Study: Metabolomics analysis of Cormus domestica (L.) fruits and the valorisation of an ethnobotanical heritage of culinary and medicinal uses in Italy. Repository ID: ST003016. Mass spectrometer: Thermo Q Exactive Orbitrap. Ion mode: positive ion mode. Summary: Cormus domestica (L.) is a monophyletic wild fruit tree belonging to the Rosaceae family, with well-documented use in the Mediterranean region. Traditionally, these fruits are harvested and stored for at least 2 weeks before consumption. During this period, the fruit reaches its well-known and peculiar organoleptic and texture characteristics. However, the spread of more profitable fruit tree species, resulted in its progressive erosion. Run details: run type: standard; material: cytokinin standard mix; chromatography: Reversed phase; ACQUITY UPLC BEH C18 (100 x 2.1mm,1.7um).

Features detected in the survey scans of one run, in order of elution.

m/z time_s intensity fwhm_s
130.9649 422 5.9e5 2
336.0864 422 3.5e5 2
153.0426 422 2.8e5 7
145.1221 423 1.4e6 3
248.1852 423 7.9e5 3
313.0621 423 7.6e5 3
164.9466 423 5.4e5 282
315.0590 423 4.4e5 3
307.0683 423 4.1e5 3
305.0677 423 3.8e5 3
94.9551 423 3.4e5 281
233.0910 423 1.6e6 6
273.1181 423 7.6e5 3
149.0806 423 5.4e5 3
141.9584 423 1.5e6 3
155.0467 423 4.4e5 6
97.1010 423 3.8e5 48
131.0102 423 2.9e5 5
98.9840 424 1.6e6 7
313.2734 424 2.7e5 104
211.1090 424 1.0e6 6
180.9791 424 2.9e5 183
319.0785 424 2.7e5 78
143.1065 425 1.0e6 6
219.1349 425 4.0e5 3
223.1686 425 2.8e5 8
177.0882 426 1.4e6 4
141.9583 426 1.4e6 3
233.1145 426 5.5e5 4
305.1720 426 3.8e5 4
141.9584 427 1.4e6 7
211.1299 428 6.4e5 9
130.9650 429 5.7e5 8
230.1748 430 2.7e5 6
265.1771 430 4.0e5 5
271.1301 431 2.6e5 2
159.1166 431 3.0e5 6
217.1195 431 5.9e5 3
178.1588 431 3.2e5 4
153.0538 432 2.7e5 85
302.2323 432 5.2e5 3
315.1776 432 4.6e5 5
123.0802 432 1.8e6 4
221.1534 432 5.8e5 5
239.1640 433 1.3e6 3
277.1408 433 1.3e6 4
249.1094 433 3.5e5 4
220.1541 434 5.3e5 3
300.2167 434 3.8e5 3
185.1173 434 7.1e5 3
273.1008 434 2.7e5 2
247.0913 434 4.8e5 3
235.1690 436 7.2e5 4
257.1509 436 3.9e5 3
141.9584 436 1.6e6 6
151.1479 437 4.9e5 4
169.1585 437 3.7e5 4
209.1506 437 1.2e6 3
141.1272 437 3.2e5 4
261.1457 438 5.0e5 8
149.0181 438 2.6e5 3
166.1197 438 3.6e5 3
179.1038 438 2.9e5 4
187.1326 439 1.6e6 5
144.1381 439 1.4e6 5
186.1486 439 2.9e5 7
300.2166 441 2.6e5 3
141.9583 441 1.3e6 2
252.1567 441 3.6e5 3
230.1748 441 3.3e5 4
228.1955 441 2.6e5 17
200.1643 441 3.0e5 4
212.1642 441 2.9e5 3
130.9650 442 5.8e5 6
133.1010 442 4.7e5 7
129.0542 442 3.2e5 38
255.1563 443 8.3e5 5
214.2162 443 6.4e5 4
200.0928 443 5.6e5 3
149.0181 443 2.7e5 4
307.1513 443 4.5e5 4
278.2462 444 3.0e5 50
141.9584 446 1.4e6 6
203.1275 446 1.1e6 5
192.1743 446 4.2e5 3
384.2952 446 3.8e5 6
389.2505 446 1.5e6 6
229.1197 446 3.8e5 3
226.1127 446 3.4e5 4
236.2217 447 1.8e6 4
173.1534 447 5.1e5 3
275.1164 447 4.4e5 3
208.1904 447 3.6e5 3
367.2687 447 3.5e5 8
222.2061 447 2.8e5 2
115.1116 447 1.1e6 3
214.1199 447 4.4e5 3
107.9597 447 2.9e5 208
179.1038 447 1.9e6 3
192.1380 447 1.5e6 3
139.1115 447 1.4e6 4
323.1827 447 4.1e5 6
157.1221 448 1.1e6 5
130.9650 448 5.8e5 8
261.1095 448 5.2e5 4
246.1697 448 4.8e5 4
163.1115 448 6.2e5 3
229.1433 449 6.1e5 3
245.1508 449 3.8e5 4
293.1356 449 6.2e5 4
295.1513 450 8.7e5 4
245.0781 450 7.3e5 3
281.1356 450 1.1e6 3
238.1772 450 3.6e5 3
259.1538 450 3.5e5 3
255.1562 450 1.8e6 5
269.1356 451 6.1e5 5
216.1955 451 2.6e5 3
221.1506 451 1.0e6 3
141.9584 451 1.3e6 5
199.1690 451 8.9e5 5
307.1876 453 2.6e5 5
241.1406 454 2.4e6 4
199.1301 454 1.8e6 5
130.9649 454 5.5e5 4
191.1036 454 3.2e5 4
263.1615 454 1.2e6 4
237.2209 454 2.7e5 59
181.0494 455 9.9e5 3
241.1769 455 8.2e5 3
268.1541 455 6.0e5 3
373.2191 455 3.8e5 5
261.0521 455 3.1e5 2
163.0387 455 1.0e6 4
200.2370 455 3.0e5 3
263.0676 456 4.7e5 3
265.1408 456 1.1e6 4
130.9649 456 5.1e5 1
225.1485 456 4.7e5 3
173.1646 457 1.3e6 3
197.1141 457 5.2e5 3
194.1512 457 2.6e5 3
149.0181 457 2.7e5 5
172.1693 458 1.4e6 3
289.1772 458 4.5e5 3
141.9584 458 1.4e6 3
390.2118 458 3.1e5 2
395.1672 458 2.4e6 3
275.1615 460 5.7e5 6
245.1745 460 3.4e5 3
141.9584 461 1.3e6 3
309.1306 461 2.7e5 3
149.0178 461 2.6e5 10
130.9650 461 6.0e5 6
257.1719 461 4.5e5 3
141.9584 462 1.4e6 3
237.1456 462 1.2e6 4
151.1480 462 3.3e5 4
223.1684 463 2.8e5 20
313.1619 464 5.0e5 4
331.1512 464 3.5e5 3
203.2116 464 2.9e5 2
233.1509 465 1.4e6 3
263.1615 465 9.6e5 4
193.1585 465 6.2e5 3
207.1352 465 3.0e5 21
228.1956 465 3.4e5 5
267.1564 465 5.7e5 4
149.0181 465 2.9e5 13
186.2214 466 1.1e6 3
310.2009 466 3.0e5 3
315.1564 466 4.2e5 3
225.1477 466 4.1e5 5
219.1351 466 3.6e5 3
241.1406 467 2.1e6 4
247.1301 467 6.9e5 3
195.1741 467 5.0e5 3
177.1635 467 4.6e5 3
223.1690 467 2.0e6 3
205.1584 467 7.1e5 4
237.1846 467 5.0e5 5
130.9650 467 6.1e5 5
221.1143 467 4.1e5 4
193.1192 467 4.0e5 4
245.1509 469 8.6e5 3
539.2094 469 7.2e5 3
255.1952 469 4.5e5 5
277.1772 469 9.0e5 5
207.1741 469 4.3e5 6
247.1666 469 3.9e5 5
189.1635 469 3.0e5 3
197.1646 470 6.3e5 3
283.1515 470 3.0e5 13
252.1568 470 2.7e5 3
130.9650 470 5.3e5 5
277.1408 471 1.7e6 3
255.1588 471 1.3e6 3
295.1514 471 6.6e5 8
272.1853 471 5.6e5 3
273.1095 471 4.9e5 3
